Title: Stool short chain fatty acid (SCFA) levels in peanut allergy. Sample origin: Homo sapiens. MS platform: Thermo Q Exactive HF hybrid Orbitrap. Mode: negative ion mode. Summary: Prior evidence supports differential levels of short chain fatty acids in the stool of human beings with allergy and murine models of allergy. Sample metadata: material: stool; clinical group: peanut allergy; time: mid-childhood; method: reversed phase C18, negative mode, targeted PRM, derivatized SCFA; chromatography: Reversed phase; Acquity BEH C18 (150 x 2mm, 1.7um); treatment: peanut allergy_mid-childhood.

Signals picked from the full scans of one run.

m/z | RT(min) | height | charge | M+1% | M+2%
219.8448 | 6.71 | 7.5e3 | - | - | -
326.8793 | 6.71 | 7.4e3 | - | - | -
259.9090 | 6.71 | 6.6e3 | - | - | -
364.1560 | 6.72 | 2.9e4 | - | - | -
314.0991 | 6.72 | 2.2e4 | - | - | -
215.0091 | 6.72 | 2.1e4 | - | - | -
331.0892 | 6.72 | 1.9e4 | - | - | -
180.9286 | 6.72 | 1.1e4 | - | - | -
238.0464 | 6.72 | 1.0e4 | - | - | -
187.0134 | 6.72 | 7.1e3 | - | - | -
373.9048 | 6.72 | 6.8e3 | - | - | -
306.0674 | 6.72 | 6.5e3 | - | - | -
268.0936 | 6.72 | 2.2e4 | - | - | -
304.0703 | 6.72 | 1.7e4 | - | - | -
400.1324 | 6.72 | 1.7e4 | - | - | -
249.0316 | 6.72 | 1.3e4 | - | - | -
433.8363 | 6.72 | 7.1e3 | - | - | -
215.0666 | 6.72 | 6.5e3 | - | - | -
247.8897 | 6.73 | 8.4e3 | - | - | -
298.1560 | 6.73 | 7.0e3 | - | - | -
200.9973 | 6.73 | 6.8e3 | - | - | -
233.9176 | 6.73 | 6.6e3 | - | - | -
160.9143 | 6.73 | 1.6e4 | - | - | -
174.0843 | 6.73 | 8.1e3 | - | - | -
155.1429 | 6.74 | 7.9e3 | - | - | -
357.1376 | 6.74 | 6.9e3 | - | - | -
183.9136 | 6.74 | 7.1e3 | - | - | -
364.1989 | 6.75 | 1.4e4 | - | - | -
189.8698 | 6.75 | 9.4e3 | - | - | -
293.1334 | 6.76 | 9.2e3 | - | - | -
345.8638 | 6.76 | 6.4e3 | - | - | -
355.1259 | 6.76 | 2.5e4 | - | - | -
217.1075 | 6.76 | 7.1e3 | - | - | -
312.1717 | 6.76 | 6.6e3 | - | - | -
315.0906 | 6.77 | 1.6e4 | - | - | -
171.1016 | 6.77 | 1.0e4 | - | - | -
154.0134 | 6.77 | 2.3e4 | - | - | -
319.1043 | 6.77 | 2.0e4 | - | - | -
160.9142 | 6.77 | 1.5e4 | - | - | -
318.1050 | 6.77 | 9.0e3 | - | - | -
328.1066 | 6.77 | 8.2e3 | - | - | -
315.1447 | 6.77 | 7.2e3 | - | - | -
200.1284 | 6.77 | 7.1e3 | - | - | -
197.0808 | 6.77 | 9.5e3 | - | - | -
235.9896 | 6.77 | 8.0e3 | - | - | -
200.9973 | 6.77 | 6.5e3 | - | - | -
345.1239 | 6.78 | 1.5e4 | - | - | -
411.8544 | 6.78 | 6.4e3 | - | - | -
426.8479 | 6.79 | 7.3e3 | - | - | -
173.0445 | 6.79 | 7.2e3 | - | - | -
192.9702 | 6.79 | 7.1e3 | - | - | -
174.9152 | 6.80 | 7.4e3 | - | - | -
343.8933 | 6.80 | 7.5e3 | - | - | -
222.9188 | 6.80 | 7.3e3 | - | - | -
444.8907 | 6.80 | 6.4e3 | - | - | -
233.9463 | 6.81 | 9.8e3 | - | - | -
424.9112 | 6.81 | 6.4e3 | - | - | -
261.8506 | 6.82 | 9.4e3 | - | - | -
236.0863 | 6.82 | 8.8e3 | - | - | -
251.0896 | 6.82 | 7.1e3 | - | - | -
174.0843 | 6.82 | 7.1e3 | - | - | -
301.1290 | 6.82 | 6.7e3 | - | - | -
320.8905 | 6.83 | 1.1e4 | - | - | -
235.8610 | 6.83 | 8.3e3 | - | - | -
174.9976 | 6.83 | 7.6e3 | - | - | -
297.0952 | 6.83 | 6.8e3 | - | - | -
165.0294 | 6.83 | 8.5e3 | - | - | -
209.9182 | 6.83 | 8.0e3 | - | - | -
212.0194 | 6.84 | 2.6e4 | - | - | -
279.1095 | 6.84 | 1.3e4 | - | - | -
233.0675 | 6.84 | 7.4e3 | - | - | -
188.8867 | 6.84 | 7.1e3 | - | - | -
159.9808 | 6.85 | 7.3e3 | - | - | -
174.9136 | 6.85 | 2.0e4 | - | - | -
307.9221 | 6.85 | 7.1e3 | - | - | -
469.9125 | 6.86 | 1.1e4 | - | - | -
197.9223 | 6.86 | 8.8e3 | - | - | -
204.8920 | 6.86 | 8.0e3 | - | - | -
387.1481 | 6.86 | 7.9e3 | - | - | -
397.1299 | 6.86 | 7.2e3 | - | - | -
214.0498 | 6.86 | 1.7e4 | - | - | -
364.8774 | 6.86 | 1.3e4 | - | - | -
305.9173 | 6.86 | 1.2e4 | - | - | -
196.9211 | 6.86 | 9.0e3 | - | - | -
165.9295 | 6.86 | 8.4e3 | - | - | -
350.9233 | 6.86 | 7.9e3 | - | - | -
366.8745 | 6.86 | 7.8e3 | - | - | -
296.8899 | 6.87 | 3.1e4 | - | - | -
277.0666 | 6.87 | 1.8e4 | - | - | -
155.8729 | 6.87 | 1.4e4 | - | - | -
292.9864 | 6.87 | 1.2e4 | - | - | -
312.9350 | 6.87 | 1.2e4 | - | - | -
318.8746 | 6.87 | 1.0e4 | - | - | -
345.1823 | 6.87 | 1.1e4 | - | - | -
310.9978 | 6.87 | 1.0e4 | - | - | -
244.8971 | 6.88 | 1.7e4 | - | - | -
185.0809 | 6.88 | 1.7e4 | - | - | -
192.0657 | 6.88 | 9.1e3 | - | - | -
339.9656 | 6.89 | 3.1e4 | - | - | -
165.0546 | 6.89 | 1.5e4 | - | - | -
403.8781 | 6.89 | 1.1e4 | - | - | -
332.9217 | 6.89 | 2.5e4 | - | - | -
252.0744 | 6.89 | 2.3e4 | - | - | -
278.1036 | 6.89 | 1.8e4 | - | - | -
327.0844 | 6.89 | 1.6e4 | - | - | -
174.9140 | 6.89 | 1.5e4 | - | - | -
331.0396 | 6.89 | 2.6e4 | - | - | -
298.9431 | 6.89 | 2.5e4 | - | - | -
317.0243 | 6.89 | 2.4e4 | - | - | -
251.0072 | 6.89 | 2.2e4 | - | - | -
169.0910 | 6.89 | 2.2e4 | - | - | -
295.0278 | 6.89 | 2.1e4 | - | - | -
313.0001 | 6.89 | 2.0e4 | - | - | -
227.9661 | 6.90 | 2.1e4 | - | - | -
293.0301 | 6.90 | 1.9e4 | - | - | -
416.1321 | 6.90 | 1.8e4 | - | - | -
292.8702 | 6.90 | 1.8e4 | - | - | -
349.9944 | 6.90 | 1.7e4 | - | - | -
343.1580 | 6.90 | 1.6e4 | - | - | -
289.1199 | 6.90 | 1.3e4 | - | - | -
160.9141 | 6.91 | 3.0e4 | - | - | -
153.0516 | 6.91 | 2.8e4 | - | - | -
311.0023 | 6.91 | 2.6e4 | - | - | -
482.1272 | 6.91 | 2.3e4 | - | - | -
246.9647 | 6.91 | 2.2e4 | - | - | -
174.9961 | 6.91 | 2.1e4 | - | - | -
244.9849 | 6.91 | 2.0e4 | - | - | -
251.1482 | 6.91 | 2.0e4 | - | - | -
480.1268 | 6.91 | 1.8e4 | - | - | -
224.5522 | 6.91 | 1.6e4 | - | - | -
313.9898 | 6.91 | 1.6e4 | - | - | -
385.9385 | 6.91 | 1.3e4 | - | - | -
343.0615 | 6.91 | 1.3e4 | - | - | -
356.9237 | 6.91 | 1.1e4 | - | - | -
211.0912 | 6.91 | 2.8e4 | - | - | -
237.9298 | 6.91 | 2.6e4 | - | - | -
494.0011 | 6.91 | 2.6e4 | - | - | -
231.0869 | 6.91 | 2.5e4 | - | - | -
396.8815 | 6.91 | 1.9e4 | - | - | -
277.0964 | 6.92 | 2.4e4 | - | - | -
282.9360 | 6.92 | 2.3e4 | - | - | -
424.0184 | 6.92 | 2.0e4 | - | - | -
197.1084 | 6.92 | 1.7e4 | - | - | -
244.9473 | 6.92 | 1.7e4 | - | - | -
222.8853 | 6.92 | 3.1e4 | - | - | -
415.9849 | 6.92 | 2.6e4 | - | - | -
305.0001 | 6.92 | 2.4e4 | - | - | -
349.0787 | 6.92 | 2.3e4 | - | - | -
196.9461 | 6.92 | 2.1e4 | - | - | -
181.9367 | 6.92 | 2.1e4 | - | - | -
174.9138 | 6.92 | 2.1e4 | - | - | -
328.1001 | 6.92 | 2.0e4 | - | - | -
301.1198 | 6.92 | 1.7e4 | - | - | -
294.8848 | 6.92 | 1.5e4 | - | - | -
314.8735 | 6.92 | 1.1e4 | - | - | -
193.0498 | 6.92 | 1.1e4 | - | - | -
204.9561 | 6.93 | 2.3e4 | - | - | -
160.9142 | 6.93 | 2.1e4 | - | - | -
224.9207 | 6.93 | 2.0e4 | - | - | -
324.8821 | 6.93 | 2.0e4 | - | - | -
379.9215 | 6.93 | 1.5e4 | - | - | -
180.9289 | 6.93 | 1.4e4 | - | - | -
215.0089 | 6.94 | 3.1e4 | - | - | -
242.0569 | 6.94 | 2.5e4 | - | - | -
168.9474 | 6.94 | 9.9e3 | - | - | -
311.9341 | 6.94 | 2.6e4 | - | - | -
245.0462 | 6.94 | 1.3e4 | - | - | -
306.0399 | 6.94 | 1.1e4 | - | - | -
159.9808 | 6.94 | 9.9e3 | - | - | -
322.0653 | 6.95 | 3.1e4 | - | - | -
460.1578 | 6.95 | 2.0e4 | - | - | -
174.9962 | 6.95 | 2.0e4 | - | - | -
307.8901 | 6.95 | 1.3e4 | - | - | -
197.0809 | 6.95 | 1.3e4 | - | - | -
339.9080 | 6.95 | 1.1e4 | - | - | -
239.0532 | 6.95 | 1.1e4 | - | - | -
305.9173 | 6.95 | 1.1e4 | - | - | -
181.9310 | 6.95 | 1.0e4 | - | - | -
204.9016 | 6.95 | 9.3e3 | - | - | -
183.9136 | 6.95 | 8.8e3 | - | - | -
420.9825 | 6.95 | 3.0e4 | - | - | -
352.9950 | 6.95 | 2.1e4 | - | - | -
396.8907 | 6.95 | 1.9e4 | - | - | -
284.9244 | 6.95 | 1.6e4 | - | - | -
228.9630 | 6.95 | 1.5e4 | - | - | -
255.0328 | 6.95 | 1.3e4 | - | - | -
179.9017 | 6.95 | 1.3e4 | - | - | -
181.0151 | 6.95 | 1.2e4 | - | - | -
218.9697 | 6.95 | 1.0e4 | - | - | -
365.0672 | 6.95 | 8.0e3 | - | - | -
350.9234 | 6.95 | 7.6e3 | - | - | -
224.9120 | 6.95 | 1.5e4 | - | - | -
285.0509 | 6.95 | 1.4e4 | - | - | -
240.9105 | 6.95 | 1.4e4 | - | - | -
218.3204 | 6.95 | 1.3e4 | - | - | -
315.0906 | 6.95 | 1.2e4 | - | - | -
463.8955 | 6.95 | 1.1e4 | - | - | -
173.0445 | 6.95 | 1.1e4 | - | - | -
154.9454 | 6.95 | 9.5e3 | - | - | -
185.0422 | 6.95 | 8.3e3 | - | - | -
306.0494 | 6.96 | 2.5e4 | - | - | -
162.8923 | 6.96 | 1.2e4 | - | - | -
183.0265 | 6.96 | 1.1e4 | - | - | -
433.8705 | 6.96 | 1.7e4 | - | - | -
272.8986 | 6.96 | 1.1e4 | - | - | -
247.8898 | 6.96 | 7.6e3 | - | - | -
234.1575 | 6.96 | 6.4e3 | - | - | -
306.9609 | 6.97 | 2.3e4 | - | - | -
309.0412 | 6.97 | 2.0e4 | - | - | -
221.9022 | 6.97 | 9.6e3 | - | - | -
233.9464 | 6.97 | 8.5e3 | - | - | -
369.9053 | 6.97 | 8.5e3 | - | - | -
273.0978 | 6.97 | 7.9e3 | - | - | -
308.9585 | 6.97 | 6.9e3 | - | - | -
332.9374 | 6.97 | 1.3e4 | - | - | -
284.8859 | 6.97 | 1.2e4 | - | - | -
356.9237 | 6.97 | 1.1e4 | - | - | -
185.9152 | 6.97 | 8.6e3 | - | - | -
165.9296 | 6.97 | 7.2e3 | - | - | -
210.9829 | 6.97 | 6.7e3 | - | - | -
208.1272 | 6.98 | 2.9e4 | - | - | -
273.9181 | 6.98 | 1.1e4 | - | - | -
319.8888 | 6.98 | 8.6e3 | - | - | -
198.9218 | 6.98 | 8.2e3 | - | - | -
385.1326 | 6.98 | 8.0e3 | - | - | -
311.0448 | 6.98 | 6.9e3 | - | - | -
393.8935 | 6.98 | 6.7e3 | - | - | -
169.0496 | 6.99 | 8.3e3 | - | - | -
164.0455 | 6.99 | 7.5e3 | - | - | -
250.9153 | 6.99 | 6.4e3 | - | - | -
379.0894 | 7.00 | 7.6e3 | - | - | -
237.8971 | 7.00 | 6.7e3 | - | - | -
241.8821 | 7.00 | 1.8e4 | - | - | -
384.0811 | 7.00 | 1.1e4 | - | - | -
230.1110 | 7.00 | 9.4e3 | - | - | -
283.0644 | 7.00 | 8.1e3 | - | - | -
180.9116 | 7.00 | 7.1e3 | - | - | -
373.9048 | 7.00 | 7.0e3 | - | - | -
272.8896 | 7.00 | 6.4e3 | - | - | -
249.0740 | 7.01 | 2.5e4 | - | - | -
317.0615 | 7.01 | 2.0e4 | - | - | -
307.8557 | 7.01 | 6.6e3 | - | - | -
170.8322 | 7.01 | 8.4e3 | - | - | -
424.9112 | 7.01 | 7.2e3 | - | - | -
283.0855 | 7.02 | 1.1e4 | - | - | -
234.1576 | 7.02 | 8.0e3 | - | - | -
343.8934 | 7.02 | 7.6e3 | - | - | -
213.0550 | 7.03 | 1.1e4 | - | - | -
169.8327 | 7.03 | 7.3e3 | - | - | -
352.9119 | 7.03 | 6.6e3 | - | - | -
255.1235 | 7.04 | 1.1e4 | - | - | -
243.0493 | 7.04 | 7.2e3 | - | - | -
279.9543 | 7.04 | 7.0e3 | - | - | -
166.9423 | 7.04 | 7.0e3 | - | - | -
228.9596 | 7.04 | 1.2e4 | - | - | -
168.9477 | 7.04 | 6.5e3 | - | - | -
288.9143 | 7.04 | 8.7e3 | - | - | -
210.9830 | 7.04 | 8.4e3 | - | - | -
433.8365 | 7.04 | 6.7e3 | - | - | -
287.9054 | 7.04 | 6.7e3 | - | - | -
190.9464 | 7.05 | 8.5e3 | - | - | -
442.1479 | 7.05 | 7.9e3 | - | - | -
267.8866 | 7.05 | 7.0e3 | - | - | -
466.1618 | 7.05 | 6.3e3 | - | - | -
305.9173 | 7.05 | 9.5e3 | - | - | -
196.9211 | 7.05 | 7.6e3 | - | - | -
369.8607 | 7.05 | 7.2e3 | - | - | -
277.1028 | 7.05 | 6.4e3 | - | - | -
464.8781 | 7.06 | 6.3e3 | - | - | -
215.0092 | 7.06 | 3.1e4 | - | - | -
294.0730 | 7.06 | 2.1e4 | - | - | -
219.8448 | 7.06 | 7.2e3 | - | - | -
190.8875 | 7.07 | 8.1e3 | - | - | -
198.9219 | 7.07 | 7.2e3 | - | - | -
274.9600 | 7.07 | 7.1e3 | - | - | -
357.0687 | 7.07 | 8.9e3 | - | - | -
187.8727 | 7.08 | 1.4e4 | - | - | -
160.9141 | 7.08 | 1.3e4 | - | - | -
313.8803 | 7.08 | 7.1e3 | - | - | -
162.8380 | 7.08 | 1.0e4 | - | - | -
255.8217 | 7.09 | 1.4e4 | - | - | -
198.0785 | 7.09 | 1.1e4 | - | - | -
235.8608 | 7.09 | 7.9e3 | - | - | -
269.1029 | 7.09 | 1.5e4 | - | - | -
223.0277 | 7.09 | 7.9e3 | - | - | -
325.1113 | 7.09 | 6.5e3 | - | - | -
287.0442 | 7.10 | 1.5e4 | - | - | -
335.1498 | 7.10 | 9.7e3 | - | - | -
373.9048 | 7.10 | 6.6e3 | - | - | -
241.0385 | 7.10 | 8.6e3 | - | - | -
297.0952 | 7.10 | 6.6e3 | - | - | -
265.9102 | 7.11 | 7.0e3 | - | - | -
187.9409 | 7.12 | 6.5e3 | - | - | -
199.0018 | 7.12 | 6.4e3 | - | - | -
267.8477 | 7.13 | 1.4e4 | - | - | -
256.8947 | 7.13 | 9.1e3 | - | - | -
242.8744 | 7.13 | 8.7e3 | - | - | -
311.0447 | 7.13 | 7.4e3 | - | - | -
209.8331 | 7.13 | 2.2e4 | - | - | -
432.8649 | 7.13 | 6.5e3 | - | - | -
160.9142 | 7.13 | 1.6e4 | - | - | -
275.9058 | 7.13 | 9.8e3 | - | - | -
217.1075 | 7.13 | 6.9e3 | - | - | -
369.8607 | 7.13 | 6.7e3 | - | - | -
373.1688 | 7.13 | 6.3e3 | - | - | -
171.0265 | 7.14 | 1.3e4 | - | - | -
164.0455 | 7.14 | 9.2e3 | - | - | -
389.8914 | 7.14 | 9.2e3 | - | - | -
189.8698 | 7.14 | 8.4e3 | - | - | -
244.9598 | 7.14 | 8.3e3 | - | - | -
269.0851 | 7.14 | 8.3e3 | - | - | -
345.8639 | 7.14 | 8.0e3 | - | - | -
197.9223 | 7.14 | 7.5e3 | - | - | -
264.9281 | 7.14 | 6.5e3 | - | - | -
189.0760 | 7.14 | 7.7e3 | - | - | -
196.9210 | 7.14 | 6.4e3 | - | - | -
263.8891 | 7.14 | 6.4e3 | - | - | -
216.9279 | 7.16 | 9.9e3 | - | - | -
350.9234 | 7.16 | 7.0e3 | - | - | -
387.8760 | 7.16 | 7.0e3 | - | - | -
265.8506 | 7.17 | 1.9e4 | - | - | -
180.9292 | 7.17 | 1.0e4 | - | - | -
177.9046 | 7.17 | 7.2e3 | - | - | -
166.9422 | 7.17 | 6.9e3 | - | - | -
352.9118 | 7.17 | 6.7e3 | - | - | -
366.9303 | 7.17 | 6.4e3 | - | - | -
166.0135 | 7.17 | 6.3e3 | - | - | -
400.9090 | 7.17 | 8.3e3 | - | - | -
156.0655 | 7.17 | 7.6e3 | - | - | -
176.8831 | 7.17 | 7.3e3 | - | - | -
433.8363 | 7.17 | 6.5e3 | - | - | -
197.8071 | 7.17 | 6.3e3 | - | - | -
259.9090 | 7.18 | 7.1e3 | - | - | -
373.1687 | 7.18 | 6.4e3 | - | - | -
405.0878 | 7.19 | 9.1e3 | - | - | -
342.0860 | 7.19 | 1.8e4 | - | - | -
180.0405 | 7.19 | 1.7e4 | - | - | -
426.0666 | 7.19 | 1.2e4 | - | - | -
209.9347 | 7.19 | 9.5e3 | - | - | -
170.9844 | 7.19 | 9.1e3 | - | - | -
201.1124 | 7.19 | 7.0e3 | - | - | -
401.0446 | 7.20 | 1.1e4 | - | - | -
431.0581 | 7.20 | 8.7e3 | - | - | -
399.0474 | 7.20 | 3.0e4 | - | - | -
471.0466 | 7.20 | 1.6e4 | - | - | -
445.0529 | 7.20 | 1.5e4 | - | - | -
467.0348 | 7.20 | 1.2e4 | - | - | -
439.0563 | 7.20 | 8.5e3 | - | - | -
227.0531 | 7.20 | 6.4e3 | - | - | -
378.0689 | 7.21 | 2.2e4 | - | - | -
439.0657 | 7.21 | 1.9e4 | - | - | -
265.9274 | 7.21 | 8.4e3 | - | - | -
201.0760 | 7.21 | 9.2e3 | - | - | -
266.9942 | 7.22 | 9.0e3 | - | - | -
171.9400 | 7.22 | 7.6e3 | - | - | -
166.9422 | 7.22 | 6.6e3 | - | - | -
174.9960 | 7.22 | 1.8e4 | - | - | -
212.8862 | 7.22 | 6.6e3 | - | - | -
426.8479 | 7.22 | 6.6e3 | - | - | -
398.8863 | 7.22 | 6.6e3 | - | - | -
240.9242 | 7.22 | 6.3e3 | - | - | -
378.2144 | 7.22 | 1.0e4 | - | - | -
234.1575 | 7.22 | 6.9e3 | - | - | -
420.8409 | 7.23 | 1.1e4 | - | - | -
183.0265 | 7.23 | 7.2e3 | - | - | -
344.1615 | 7.23 | 6.5e3 | - | - | -
352.9117 | 7.23 | 7.3e3 | - | - | -
317.0887 | 7.24 | 2.0e4 | - | - | -
411.1093 | 7.25 | 7.7e3 | - | - | -
264.9282 | 7.25 | 6.6e3 | - | - | -
387.1482 | 7.25 | 9.7e3 | - | - | -
235.8611 | 7.25 | 8.2e3 | - | - | -
296.1440 | 7.25 | 6.8e3 | - | - | -
187.9409 | 7.25 | 6.4e3 | - | - | -
384.8934 | 7.25 | 6.4e3 | - | - | -
344.1251 | 7.26 | 1.0e4 | - | - | -
259.9091 | 7.26 | 6.4e3 | - | - | -
297.1341 | 7.26 | 9.0e3 | - | - | -
293.1254 | 7.27 | 8.5e3 | - | - | -
174.9138 | 7.28 | 1.8e4 | - | - | -
160.9142 | 7.28 | 1.4e4 | - | - | -
350.9234 | 7.28 | 7.8e3 | - | - | -
265.8896 | 7.28 | 2.1e4 | - | - | -
294.9847 | 7.28 | 1.2e4 | - | - | -
168.9479 | 7.28 | 8.6e3 | - | - | -
165.9296 | 7.28 | 7.7e3 | - | - | -
214.1441 | 7.29 | 1.6e4 | - | - | -
256.8946 | 7.29 | 8.6e3 | - | - | -
187.0603 | 7.29 | 7.9e3 | - | - | -
345.1704 | 7.29 | 7.7e3 | - | - | -
369.1374 | 7.29 | 7.5e3 | - | - | -
330.0769 | 7.30 | 2.6e4 | - | - | -
182.0641 | 7.30 | 1.1e4 | - | - | -
242.8748 | 7.30 | 9.1e3 | - | - | -
219.8620 | 7.30 | 7.8e3 | - | - | -
185.9151 | 7.30 | 7.5e3 | - | - | -
155.8730 | 7.30 | 6.9e3 | - | - | -
334.0654 | 7.30 | 3.0e4 | - | - | -
300.0989 | 7.30 | 9.3e3 | - | - | -
377.8667 | 7.30 | 8.6e3 | - | - | -
